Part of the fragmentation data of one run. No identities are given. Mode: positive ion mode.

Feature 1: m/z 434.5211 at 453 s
peaks <- data.frame(mass = c(392.158, 267.171, 375.269, 192.087, 307.225, 374.263, 180.047, 428.714, 316.241, 394.163, 431.764, 310.182, 432.115, 169.080),
  rel = c(100, 74, 56, 50, 49, 49, 47, 47, 45, 44, 44, 42, 38, 37))

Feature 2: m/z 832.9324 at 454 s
peaks <- data.frame(mass = c(466.537, 434.281, 708.374, 195.173, 197.124, 698.768, 163.107, 175.119, 681.458, 221.116, 258.899, 260.136, 339.234, 637.355),
  rel = c(100, 88, 82, 79, 71, 71, 68, 68, 67, 65, 65, 65, 63, 63))

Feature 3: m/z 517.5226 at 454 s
peaks <- data.frame(mass = c(166.085, 248.090, 135.043, 346.236, 153.054, 138.090, 347.241, 220.098, 139.091, 515.321, 301.125, 167.089, 177.043, 134.061),
  rel = c(100, 86, 59, 53, 48, 47, 43, 41, 31, 22, 19, 19, 19, 18))

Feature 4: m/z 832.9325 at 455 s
peaks <- data.frame(mass = c(830.482, 515.234, 291.186, 452.206, 702.047, 349.278, 269.956, 547.297, 775.468, 226.951, 261.144, 409.157, 434.849, 828.689),
  rel = c(100, 94, 92, 92, 90, 79, 76, 76, 73, 71, 69, 69, 68, 68))

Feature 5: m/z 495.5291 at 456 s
peaks <- data.frame(mass = c(382.318, 202.117, 384.318, 383.320, 171.066, 204.113, 173.063, 125.097, 166.130, 385.318, 170.084, 160.066, 135.080),
  rel = c(100, 35, 31, 26, 21, 12, 8, 7, 7, 6, 5, 5, 5))

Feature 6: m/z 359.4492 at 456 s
peaks <- data.frame(mass = c(183.166, 193.119, 347.289, 321.329, 357.338, 254.181, 329.350, 159.006, 341.300, 141.026, 237.969, 190.147, 328.355, 184.031),
  rel = c(100, 95, 92, 87, 85, 82, 77, 72, 70, 68, 68, 67, 67, 62))

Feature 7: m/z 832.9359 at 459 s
peaks <- data.frame(mass = c(832.935, 757.863, 708.737, 709.743, 452.460, 758.865, 830.920, 453.467, 272.316, 137.137, 290.336, 394.431, 595.543, 831.000),
  rel = c(100, 4, 4, 4, 3, 3, 2, 2, 2, 2, 1, 1, 1, 1))

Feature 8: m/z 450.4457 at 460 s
peaks <- data.frame(mass = c(450.445, 414.452, 448.508, 250.244, 213.136, 253.270, 305.380, 392.461, 227.246, 361.429, 168.165, 371.123, 389.477, 424.169),
  rel = c(100, 21, 12, 9, 8, 7, 7, 7, 7, 7, 7, 7, 7, 7))

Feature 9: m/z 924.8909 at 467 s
peaks <- data.frame(mass = c(922.006, 923.391, 923.014, 505.153, 789.989, 338.103, 609.142, 882.282, 252.976, 557.195, 628.442, 869.963, 161.075, 441.202),
  rel = c(100, 56, 23, 9, 8, 8, 7, 7, 7, 7, 7, 7, 7, 7))

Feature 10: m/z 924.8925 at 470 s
peaks <- data.frame(mass = c(922.005, 923.018, 226.953, 372.074, 379.238, 340.104, 451.349, 532.350, 260.172, 481.198, 266.142, 790.011, 672.081, 162.101),
  rel = c(100, 23, 13, 8, 7, 7, 7, 7, 6, 6, 6, 6, 6, 6))

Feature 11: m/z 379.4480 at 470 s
peaks <- data.frame(mass = c(279.196, 377.196, 377.265, 310.256, 198.773, 300.188, 329.196, 321.215, 306.699, 199.141, 356.177, 181.171, 313.175, 166.087),
  rel = c(100, 100, 100, 88, 85, 82, 82, 76, 73, 70, 70, 69, 69, 66))

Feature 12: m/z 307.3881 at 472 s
peaks <- data.frame(mass = c(305.156, 287.918, 221.168, 248.981, 195.158, 224.149, 167.110, 220.991, 252.095, 271.234, 275.771, 305.214, 303.902, 130.936),
  rel = c(100, 21, 19, 19, 19, 19, 18, 17, 17, 16, 16, 16, 16, 15))

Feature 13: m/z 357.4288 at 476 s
peaks <- data.frame(mass = c(282.279, 265.252, 355.260, 130.077, 135.087, 315.150, 127.111, 226.137, 160.135, 339.266, 263.227, 293.221, 246.951, 277.054),
  rel = c(100, 55, 51, 48, 43, 42, 41, 40, 37, 36, 36, 36, 34, 33))

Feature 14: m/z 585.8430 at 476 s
peaks <- data.frame(mass = c(304.261, 305.263, 307.223, 308.226),
  rel = c(100, 21, 21, 7))

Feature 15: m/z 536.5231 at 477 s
peaks <- data.frame(mass = c(418.266, 248.145, 164.078, 241.049, 534.383, 488.287, 175.078, 114.051, 276.122, 317.837, 494.372, 358.166, 306.219, 431.345),
  rel = c(100, 93, 72, 69, 64, 62, 61, 58, 58, 58, 58, 56, 55, 55))

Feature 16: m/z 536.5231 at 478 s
peaks <- data.frame(mass = c(111.115, 273.184, 276.123, 114.056, 440.243, 392.701, 143.137, 305.213, 247.126, 255.165, 306.213, 187.037, 149.055, 221.109),
  rel = c(100, 84, 83, 72, 71, 67, 63, 63, 60, 57, 56, 53, 52, 52))

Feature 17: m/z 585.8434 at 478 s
peaks <- data.frame(mass = c(304.260, 305.264, 307.225, 308.221, 304.323, 250.843),
  rel = c(100, 19, 17, 8, 4, 4))

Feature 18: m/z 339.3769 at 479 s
peaks <- data.frame(mass = c(279.191, 157.106, 171.028, 285.160, 190.135, 337.275, 137.064, 282.141, 336.983, 337.232, 253.912, 337.356, 337.149, 195.140),
  rel = c(100, 13, 10, 10, 9, 9, 9, 9, 9, 9, 9, 9, 8, 8))

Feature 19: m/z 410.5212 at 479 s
peaks <- data.frame(mass = c(367.287, 162.097, 135.002, 156.110, 132.045, 160.070, 391.740, 395.319, 172.118, 361.270, 371.152, 132.957, 205.192, 161.129),
  rel = c(100, 85, 83, 80, 74, 71, 71, 70, 68, 67, 65, 64, 64, 61))

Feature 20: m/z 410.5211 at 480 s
peaks <- data.frame(mass = c(395.353, 336.180, 378.717, 361.271, 137.060, 154.041, 219.093, 299.286, 125.071, 113.101, 248.146, 331.288, 171.018, 153.092),
  rel = c(100, 76, 64, 63, 51, 48, 48, 48, 47, 46, 46, 45, 44, 43))

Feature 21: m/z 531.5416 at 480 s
peaks <- data.frame(mass = c(360.251, 248.091, 166.085, 529.816, 136.032, 219.119, 167.089, 288.096, 419.714, 138.035, 123.070, 307.069, 135.043, 138.090),
  rel = c(100, 89, 84, 77, 76, 59, 55, 54, 52, 51, 50, 49, 48, 48))

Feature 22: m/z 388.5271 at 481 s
peaks <- data.frame(mass = c(356.294, 357.296, 122.096, 358.299, 210.073, 97.106, 148.078, 277.292, 295.295, 254.035, 190.118, 344.843, 119.079, 247.154),
  rel = c(100, 34, 14, 13, 9, 9, 9, 9, 8, 8, 8, 8, 8, 8))

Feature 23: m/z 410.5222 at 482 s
peaks <- data.frame(mass = c(107.084, 297.224, 209.079, 173.131, 163.155, 214.170, 408.312, 408.821, 131.091, 149.127, 343.134, 201.164, 370.679, 375.733),
  rel = c(100, 96, 78, 60, 58, 58, 55, 52, 50, 50, 50, 50, 50, 50))

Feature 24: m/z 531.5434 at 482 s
peaks <- data.frame(mass = c(248.090, 138.089, 166.081, 135.043, 360.251, 278.101, 383.345, 168.093, 167.090, 136.047, 495.280, 331.678, 188.074, 208.091),
  rel = c(100, 93, 89, 49, 44, 41, 37, 37, 36, 36, 36, 34, 32, 32))

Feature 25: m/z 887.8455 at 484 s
peaks <- data.frame(mass = c(505.161, 439.191, 473.171, 861.386, 862.381, 217.109, 345.112, 863.398, 480.178, 864.389, 242.150, 255.139, 474.178, 267.120),
  rel = c(100, 80, 78, 75, 67, 47, 39, 39, 37, 37, 36, 36, 36, 36))

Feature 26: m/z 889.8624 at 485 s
peaks <- data.frame(mass = c(861.386, 505.164, 862.399, 473.170, 507.160, 439.201, 863.381, 440.194, 864.393, 887.567, 506.169, 215.147, 475.164, 351.249),
  rel = c(100, 86, 79, 51, 50, 47, 37, 33, 32, 30, 26, 20, 20, 19))

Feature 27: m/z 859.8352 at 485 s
peaks <- data.frame(mass = c(475.155, 409.196, 473.176, 596.255, 147.067, 244.085, 309.991, 491.069, 660.380, 107.969, 192.085, 310.071, 778.988, 230.921),
  rel = c(100, 72, 61, 58, 51, 51, 50, 48, 48, 46, 44, 44, 44, 43))

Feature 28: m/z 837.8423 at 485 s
peaks <- data.frame(mass = c(278.104, 280.081, 262.073, 248.118, 246.129, 311.079, 247.131, 279.108, 282.130, 451.184, 298.092, 385.227, 220.114, 282.068),
  rel = c(100, 80, 55, 51, 44, 40, 31, 31, 31, 30, 30, 30, 29, 28))

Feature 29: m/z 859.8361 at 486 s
peaks <- data.frame(mass = c(409.192, 475.155, 477.157, 473.173, 789.450, 202.119, 636.810, 694.794, 164.104, 360.266, 511.355, 422.289, 473.228, 634.332),
  rel = c(100, 85, 69, 65, 59, 57, 54, 52, 51, 51, 50, 49, 49, 47))

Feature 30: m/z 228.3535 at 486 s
peaks <- data.frame(mass = c(163.938, 197.113, 213.083, 143.935, 151.124, 111.117, 184.984, 105.086, 161.967, 115.131, 186.112, 158.963, 195.060),
  rel = c(100, 96, 93, 91, 85, 83, 83, 81, 78, 74, 74, 69, 69))

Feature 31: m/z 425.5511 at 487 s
peaks <- data.frame(mass = c(417.202, 313.770, 407.300, 423.310, 238.028, 128.047, 98.034, 299.125, 417.698, 346.270, 222.192, 349.246, 407.332, 288.919),
  rel = c(100, 82, 79, 74, 71, 68, 62, 62, 62, 61, 59, 56, 56, 55))

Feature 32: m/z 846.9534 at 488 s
peaks <- data.frame(mass = c(723.375, 629.385, 741.782, 577.969, 300.983, 311.192, 437.142, 377.149, 529.356, 539.257, 744.488, 795.654, 810.532, 463.338),
  rel = c(100, 97, 85, 83, 80, 80, 78, 75, 74, 74, 71, 71, 71, 69))

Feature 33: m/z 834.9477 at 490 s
peaks <- data.frame(mass = c(226.947, 765.841, 288.921, 709.234, 134.996, 361.179, 824.536, 320.305, 759.528, 831.472, 374.237, 396.214, 832.499, 416.234),
  rel = c(100, 88, 87, 84, 82, 82, 81, 79, 79, 79, 78, 78, 76, 75))

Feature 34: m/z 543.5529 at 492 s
peaks <- data.frame(mass = c(248.089, 166.089, 372.261, 138.091, 137.056, 541.314, 541.361, 507.286, 257.080, 508.127, 161.099, 286.092, 306.158, 540.259),
  rel = c(100, 84, 77, 73, 55, 52, 52, 48, 48, 48, 45, 45, 44, 44))

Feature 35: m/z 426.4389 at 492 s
peaks <- data.frame(mass = c(417.203, 278.104, 418.205, 295.132, 419.201, 399.196, 138.037, 189.161, 125.031, 280.120, 372.221, 279.106, 248.146, 183.033),
  rel = c(100, 40, 32, 19, 18, 15, 14, 12, 11, 10, 10, 9, 9, 8))

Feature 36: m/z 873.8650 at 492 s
peaks <- data.frame(mass = c(457.194, 458.196, 439.183, 278.104, 374.233, 459.195, 109.110, 186.125, 490.169, 255.141, 265.966, 871.506, 423.174, 485.290),
  rel = c(100, 41, 31, 19, 17, 15, 14, 14, 14, 14, 13, 13, 12, 12))

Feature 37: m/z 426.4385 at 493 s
peaks <- data.frame(mass = c(417.305, 278.172, 418.303, 419.306, 295.203, 178.109, 125.061, 280.181, 279.171, 385.317, 373.328, 383.315, 159.109, 160.143),
  rel = c(100, 40, 20, 15, 11, 11, 11, 11, 10, 10, 8, 8, 7, 7))

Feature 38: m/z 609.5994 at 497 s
peaks <- data.frame(mass = c(591.259, 505.245, 532.248, 503.239, 515.230, 607.390, 559.240, 476.213, 522.245, 495.172, 508.215, 384.089, 549.239, 485.239),
  rel = c(100, 85, 78, 74, 68, 68, 66, 62, 62, 53, 53, 52, 49, 48))

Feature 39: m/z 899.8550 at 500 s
peaks <- data.frame(mass = c(278.101, 163.112, 246.131, 450.181, 279.101, 279.129, 226.949, 263.156, 451.191, 385.225, 342.049, 265.194, 299.190, 132.082),
  rel = c(100, 75, 64, 47, 45, 39, 36, 35, 35, 33, 33, 28, 28, 27))

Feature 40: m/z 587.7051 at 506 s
peaks <- data.frame(mass = c(233.113, 331.182, 321.238, 279.190, 280.194, 584.884, 320.749, 294.951, 585.375, 178.089, 220.985, 332.230, 190.907, 199.147),
  rel = c(100, 86, 71, 64, 58, 52, 49, 47, 45, 41, 40, 38, 37, 37))

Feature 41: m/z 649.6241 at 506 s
peaks <- data.frame(mass = c(204.102, 209.038, 240.078, 647.471, 613.297, 537.247, 614.303, 173.056, 211.034, 353.127, 286.104, 242.076, 322.085, 163.072),
  rel = c(100, 71, 69, 33, 33, 33, 32, 30, 26, 23, 21, 20, 20, 19))

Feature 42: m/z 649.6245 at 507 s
peaks <- data.frame(mass = c(204.101, 240.079, 207.099, 209.035, 613.302, 173.059, 494.422, 339.288, 536.238, 353.122, 242.073, 647.464, 537.233, 336.778),
  rel = c(100, 43, 36, 36, 28, 20, 19, 18, 18, 17, 16, 15, 15, 14))

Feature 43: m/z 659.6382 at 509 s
peaks <- data.frame(mass = c(339.286, 340.290, 341.291, 391.162),
  rel = c(100, 86, 28, 7))

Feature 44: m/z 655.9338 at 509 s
peaks <- data.frame(mass = c(339.287, 340.291, 637.304),
  rel = c(100, 21, 7))

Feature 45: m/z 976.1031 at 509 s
peaks <- data.frame(mass = c(659.287, 660.289, 339.286, 661.294, 340.291),
  rel = c(100, 43, 21, 11, 6))

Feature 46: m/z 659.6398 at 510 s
peaks <- data.frame(mass = c(339.287, 340.291, 341.294, 345.242, 289.175, 271.050, 319.268, 190.034, 343.216, 655.330, 247.198, 307.197, 377.278, 220.926),
  rel = c(100, 94, 22, 11, 8, 7, 7, 7, 7, 7, 6, 6, 6, 6))

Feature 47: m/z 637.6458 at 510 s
peaks <- data.frame(mass = c(337.023, 581.243, 393.086, 525.180, 582.245, 147.116, 526.183, 469.120, 239.048, 394.087, 583.249, 161.131, 338.022, 635.316),
  rel = c(100, 84, 76, 42, 38, 20, 17, 16, 14, 14, 11, 11, 10, 9))

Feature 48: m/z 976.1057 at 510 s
peaks <- data.frame(mass = c(659.289, 660.293, 339.287, 340.289, 226.950, 340.318, 700.306, 661.288, 636.174),
  rel = c(100, 42, 19, 7, 5, 4, 4, 4, 4))

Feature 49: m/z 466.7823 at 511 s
peaks <- data.frame(mass = c(463.786, 283.248, 265.962, 458.701, 457.190, 224.146, 213.153, 219.099, 253.215, 331.933, 423.251, 196.140, 264.193, 439.219),
  rel = c(100, 84, 80, 80, 79, 75, 73, 73, 70, 70, 70, 66, 66, 66))

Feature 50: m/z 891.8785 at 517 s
peaks <- data.frame(mass = c(863.404, 473.173, 441.215, 226.952, 507.165, 474.187, 830.388, 374.235, 694.385, 889.467, 505.163, 508.180, 617.756, 864.408),
  rel = c(100, 76, 62, 49, 46, 46, 43, 41, 38, 38, 37, 35, 32, 32))

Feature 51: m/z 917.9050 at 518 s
peaks <- data.frame(mass = c(789.984, 226.951, 385.143, 421.125, 915.514, 549.330, 223.133, 271.935, 266.130, 339.202, 401.198, 581.371, 771.255, 239.144),
  rel = c(100, 97, 86, 83, 77, 76, 72, 70, 66, 65, 63, 63, 63, 62))

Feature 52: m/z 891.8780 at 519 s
peaks <- data.frame(mass = c(863.404, 441.218, 864.406, 507.173, 439.198, 505.162, 473.172, 475.187, 226.948, 865.405, 440.194, 504.155, 831.421, 510.888),
  rel = c(100, 59, 56, 46, 40, 36, 35, 28, 25, 24, 24, 24, 24, 22))

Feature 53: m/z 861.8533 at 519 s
peaks <- data.frame(mass = c(859.552, 244.944, 258.094, 666.267, 500.068, 205.083, 410.195, 477.168, 226.957, 345.960, 475.200, 515.381, 522.578, 697.220),
  rel = c(100, 86, 83, 79, 77, 75, 73, 73, 70, 70, 69, 69, 69, 69))

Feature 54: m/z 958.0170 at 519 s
peaks <- data.frame(mass = c(226.948, 475.324, 141.892, 179.149, 584.446, 270.978, 277.024, 474.948, 279.147, 406.941, 505.168, 516.818, 465.303, 546.300),
  rel = c(100, 81, 76, 76, 73, 72, 68, 63, 62, 62, 62, 59, 56, 56))

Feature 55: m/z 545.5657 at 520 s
peaks <- data.frame(mass = c(166.086, 248.089, 135.041, 153.048, 167.089, 509.294, 139.091, 134.059, 138.092, 220.095, 188.107, 374.265, 136.053, 543.307),
  rel = c(100, 85, 70, 55, 53, 51, 48, 47, 45, 42, 42, 36, 33, 33))

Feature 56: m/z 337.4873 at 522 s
peaks <- data.frame(mass = c(335.222, 297.315, 298.322, 169.197, 125.131, 200.133, 277.219, 227.242, 249.257, 327.197, 327.230, 228.238, 247.163, 334.246),
  rel = c(100, 76, 76, 74, 69, 52, 44, 41, 41, 41, 41, 40, 40, 39))

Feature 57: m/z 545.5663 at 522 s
peaks <- data.frame(mass = c(166.088, 301.116, 138.092, 248.090, 273.117, 380.713, 191.099, 536.790, 365.312, 420.223, 135.043, 102.047, 109.075, 360.198),
  rel = c(100, 65, 59, 54, 46, 46, 42, 41, 40, 40, 38, 37, 36, 36))

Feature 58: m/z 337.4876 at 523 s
peaks <- data.frame(mass = c(297.315, 303.303, 195.213, 294.234, 313.201, 251.233, 295.191, 335.185, 295.296, 111.113, 304.314, 220.216, 293.255, 172.181),
  rel = c(100, 94, 83, 81, 72, 69, 69, 60, 55, 54, 52, 51, 51, 50))

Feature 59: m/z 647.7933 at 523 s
peaks <- data.frame(mass = c(337.309, 391.247, 392.251, 645.433, 262.262, 293.205, 338.318, 279.191, 280.185, 162.840, 305.178, 171.116, 625.426, 263.191),
  rel = c(100, 63, 41, 39, 36, 32, 28, 27, 26, 25, 22, 21, 21, 20))

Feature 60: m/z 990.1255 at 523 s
peaks <- data.frame(mass = c(540.262, 539.265, 98.098, 473.365, 696.474, 523.415, 178.065, 373.223, 231.154, 162.084, 362.236, 383.229, 393.252, 397.221),
  rel = c(100, 72, 53, 47, 44, 43, 42, 41, 41, 40, 39, 39, 38, 38))

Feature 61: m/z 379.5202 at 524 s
peaks <- data.frame(mass = c(301.210, 295.194, 337.302, 360.251, 175.950, 257.260, 340.299, 259.954, 195.180, 147.118, 377.199, 173.150, 310.243, 229.117),
  rel = c(100, 83, 63, 57, 49, 37, 35, 34, 33, 31, 30, 30, 30, 29))

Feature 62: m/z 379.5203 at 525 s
peaks <- data.frame(mass = c(331.213, 301.208, 313.206, 314.201, 149.132, 156.139, 300.163, 338.307, 226.954, 337.139, 163.147, 230.842, 180.922, 209.192),
  rel = c(100, 76, 51, 47, 46, 39, 38, 38, 36, 36, 32, 31, 29, 29))

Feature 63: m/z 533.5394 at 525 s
peaks <- data.frame(mass = c(515.242, 516.248, 518.230, 505.259, 531.342, 500.213, 501.223, 471.247, 486.209, 502.224, 487.244, 205.123, 352.686, 517.249),
  rel = c(100, 74, 38, 27, 26, 22, 21, 16, 15, 14, 14, 14, 13, 13))

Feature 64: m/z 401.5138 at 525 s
peaks <- data.frame(mass = c(399.203, 173.095, 381.190, 135.117, 323.100, 245.090, 130.154, 133.947, 379.324, 399.298, 216.125, 151.107, 139.110, 175.098),
  rel = c(100, 88, 71, 64, 62, 59, 58, 58, 58, 58, 57, 55, 54, 54))

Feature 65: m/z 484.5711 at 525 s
peaks <- data.frame(mass = c(388.746, 482.527, 294.188, 100.115, 467.778, 188.107, 292.178, 107.051, 112.075, 482.216, 452.809, 246.191, 389.748, 121.104),
  rel = c(100, 89, 67, 59, 58, 56, 56, 55, 55, 53, 52, 51, 51, 49))

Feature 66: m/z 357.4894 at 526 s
peaks <- data.frame(mass = c(265.250, 321.312, 283.261, 322.315, 303.302, 139.110, 339.283, 266.253, 149.131, 340.290, 153.125, 167.142, 135.114, 267.264),
  rel = c(100, 25, 24, 23, 20, 18, 18, 16, 16, 16, 15, 14, 14, 13))

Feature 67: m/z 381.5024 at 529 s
peaks <- data.frame(mass = c(379.378, 175.192, 379.433, 379.288, 208.194, 252.938, 199.182, 243.270, 297.943, 324.402, 301.308, 159.011, 301.282, 177.204),
  rel = c(100, 24, 21, 15, 14, 14, 13, 13, 13, 13, 13, 12, 12, 12))

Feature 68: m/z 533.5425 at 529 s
peaks <- data.frame(mass = c(515.376, 516.379, 517.379, 500.348, 502.354, 351.247, 505.396, 531.471, 401.322, 459.317, 471.368, 133.095, 472.374, 322.362),
  rel = c(100, 45, 35, 30, 21, 20, 18, 17, 16, 16, 16, 16, 16, 15))

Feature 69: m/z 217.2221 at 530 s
peaks <- data.frame(mass = c(176.220, 194.236, 113.082, 119.988, 149.183, 215.191, 200.056, 203.244, 173.201, 150.877, 215.238),
  rel = c(100, 64, 29, 28, 28, 28, 23, 23, 21, 21, 19))

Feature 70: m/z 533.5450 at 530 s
peaks <- data.frame(mass = c(515.509, 516.515, 505.522, 500.480, 471.420, 518.496, 494.594, 499.425, 505.469, 471.488, 133.143, 485.434, 227.080, 506.535),
  rel = c(100, 32, 29, 28, 24, 23, 22, 21, 20, 20, 18, 18, 18, 17))

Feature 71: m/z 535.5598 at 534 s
peaks <- data.frame(mass = c(507.533, 447.458, 434.428, 433.418, 305.334, 533.527, 435.476, 533.642, 516.592, 159.049, 408.457, 434.476, 209.197, 505.583),
  rel = c(100, 54, 54, 50, 49, 49, 47, 43, 41, 40, 38, 38, 37, 37))

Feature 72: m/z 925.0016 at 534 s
peaks <- data.frame(mass = c(922.482, 923.493, 471.414, 227.069, 643.585, 507.434, 421.118, 371.431, 390.151, 473.445, 704.227, 481.386, 439.441, 788.298),
  rel = c(100, 55, 18, 14, 14, 13, 11, 10, 10, 10, 10, 9, 9, 9))

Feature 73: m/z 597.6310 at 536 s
peaks <- data.frame(mass = c(138.159, 166.169, 561.619, 248.218, 426.519, 595.683, 247.233, 135.113, 470.978, 427.520, 139.167, 342.289, 301.325, 193.100),
  rel = c(100, 100, 85, 82, 76, 74, 69, 54, 51, 47, 39, 39, 37, 36))

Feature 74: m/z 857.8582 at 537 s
peaks <- data.frame(mass = c(473.410, 474.417, 407.418, 475.410, 408.420, 477.411, 476.425, 854.857, 855.863, 200.213, 837.937, 132.113, 185.229, 649.667),
  rel = c(100, 39, 38, 30, 23, 22, 19, 18, 15, 15, 15, 14, 14, 14))

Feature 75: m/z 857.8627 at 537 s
peaks <- data.frame(mass = c(473.410, 407.419, 474.412, 475.411, 408.423, 242.275, 476.409, 441.428, 409.416, 472.408, 229.257, 188.202),
  rel = c(100, 30, 25, 18, 7, 6, 6, 6, 5, 5, 5, 4))

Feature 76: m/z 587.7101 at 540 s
peaks <- data.frame(mass = c(585.691, 331.352, 333.373, 570.800, 140.142, 117.129, 177.203, 300.356, 271.114, 279.334, 319.368, 407.438, 578.557, 376.247),
  rel = c(100, 72, 50, 47, 46, 44, 44, 44, 41, 39, 39, 39, 38, 37))

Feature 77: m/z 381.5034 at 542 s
peaks <- data.frame(mass = c(373.982, 105.129, 244.075, 179.195, 378.978, 231.189, 297.344, 379.375, 379.392, 238.008, 316.335, 341.375, 159.048, 194.212),
  rel = c(100, 98, 85, 82, 77, 74, 71, 70, 70, 68, 68, 62, 61, 61))

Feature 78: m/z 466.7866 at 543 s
peaks <- data.frame(mass = c(397.487, 131.148, 464.557, 434.929, 246.259, 372.378, 237.093, 330.368, 446.501, 386.440, 464.512, 367.433, 138.100, 342.316),
  rel = c(100, 94, 87, 86, 72, 70, 68, 68, 68, 67, 67, 65, 62, 61))

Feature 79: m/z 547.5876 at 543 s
peaks <- data.frame(mass = c(166.170, 248.221, 138.163, 135.114, 512.581, 139.162, 511.571, 545.674, 481.520, 109.121, 188.164, 286.241, 507.857, 434.481),
  rel = c(100, 35, 28, 25, 25, 25, 24, 23, 23, 22, 18, 18, 16, 16))

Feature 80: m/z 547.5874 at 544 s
peaks <- data.frame(mass = c(166.174, 138.162, 248.223, 135.114, 511.578, 109.123, 137.130, 286.236, 153.133, 249.225, 193.104, 167.174, 139.167, 545.693),
  rel = c(100, 88, 61, 56, 33, 24, 21, 21, 20, 19, 19, 19, 18, 18))

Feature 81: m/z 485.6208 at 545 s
peaks <- data.frame(mass = c(437.481, 482.527, 197.238, 349.735, 419.127, 303.351, 365.339, 482.781, 438.519, 429.510, 143.011, 347.306, 221.276, 478.675),
  rel = c(100, 85, 84, 83, 80, 77, 75, 75, 72, 71, 67, 67, 65, 65))

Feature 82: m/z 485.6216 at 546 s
peaks <- data.frame(mass = c(437.374, 483.660, 210.183, 353.394, 469.931, 407.442, 482.393, 178.061, 354.410, 483.936, 344.912, 443.384, 483.409, 279.277),
  rel = c(100, 72, 67, 67, 67, 61, 61, 57, 56, 55, 53, 53, 53, 52))

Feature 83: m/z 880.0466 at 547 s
peaks <- data.frame(mass = c(414.226, 415.225, 396.216, 223.131, 186.087, 527.307, 397.214, 416.182, 226.952, 485.189, 346.238, 528.309, 366.099, 376.241),
  rel = c(100, 44, 23, 22, 21, 16, 15, 9, 7, 6, 6, 6, 5, 5))

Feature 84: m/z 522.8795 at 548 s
peaks <- data.frame(mass = c(237.110, 485.357, 412.256, 521.350, 281.166, 270.307, 195.115, 192.108, 265.143, 437.225, 202.065, 381.286, 230.047, 520.844),
  rel = c(100, 76, 70, 67, 62, 53, 52, 52, 52, 52, 50, 50, 48, 47))

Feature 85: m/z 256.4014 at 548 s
peaks <- data.frame(mass = c(254.125, 189.156, 237.128, 111.110, 224.743, 229.098, 95.081, 125.097, 147.114, 214.222, 239.259, 143.923),
  rel = c(100, 88, 86, 82, 81, 81, 77, 74, 67, 65, 65, 61))

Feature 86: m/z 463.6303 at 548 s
peaks <- data.frame(mass = c(445.370, 446.365, 135.111, 181.081, 177.091, 428.363, 399.266, 343.335, 145.102, 151.074, 139.074, 187.150, 209.119, 431.036),
  rel = c(100, 48, 33, 33, 32, 30, 27, 25, 24, 24, 23, 22, 22, 22))

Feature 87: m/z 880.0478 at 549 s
peaks <- data.frame(mass = c(414.325, 527.441, 415.331, 223.186, 186.132, 396.310, 416.327, 397.317, 336.149, 376.331, 834.471, 525.448, 455.384, 135.153),
  rel = c(100, 25, 22, 21, 19, 14, 10, 9, 9, 8, 7, 7, 7, 6))

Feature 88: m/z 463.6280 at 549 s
peaks <- data.frame(mass = c(445.470, 177.132, 142.108, 221.279, 233.213, 181.203, 227.022, 232.190, 165.097, 165.054, 178.134, 187.192, 193.168, 400.456),
  rel = c(100, 52, 34, 34, 31, 30, 30, 27, 27, 26, 26, 26, 26, 26))

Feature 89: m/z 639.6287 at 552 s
peaks <- data.frame(mass = c(503.366, 535.399, 524.362, 552.408, 537.387, 465.344, 504.382, 452.326, 523.360, 451.319, 508.397, 421.345, 581.574, 570.481),
  rel = c(100, 79, 71, 71, 63, 62, 58, 55, 54, 52, 48, 47, 44, 42))

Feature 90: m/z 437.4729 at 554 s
peaks <- data.frame(mass = c(435.413, 434.916, 138.107, 435.918, 195.200, 165.144, 278.243, 434.417, 180.152, 279.245, 378.910, 140.098, 206.196, 248.265),
  rel = c(100, 47, 37, 27, 20, 16, 16, 15, 15, 14, 14, 14, 13, 13))

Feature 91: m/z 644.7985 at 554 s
peaks <- data.frame(mass = c(207.205, 279.329, 177.216, 337.410, 367.364, 643.247, 227.067, 231.044, 306.359, 641.641, 301.230, 176.978, 572.142, 611.706),
  rel = c(100, 78, 57, 45, 44, 43, 42, 42, 42, 42, 40, 38, 38, 38))

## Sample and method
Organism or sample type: Cyanobacteria
Mass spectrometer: maXis
Preparation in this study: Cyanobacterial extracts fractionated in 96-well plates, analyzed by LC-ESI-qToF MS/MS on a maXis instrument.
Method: LC-ESI-qToF MS/MS, maXis
Title: Cyanobacteria
Accession: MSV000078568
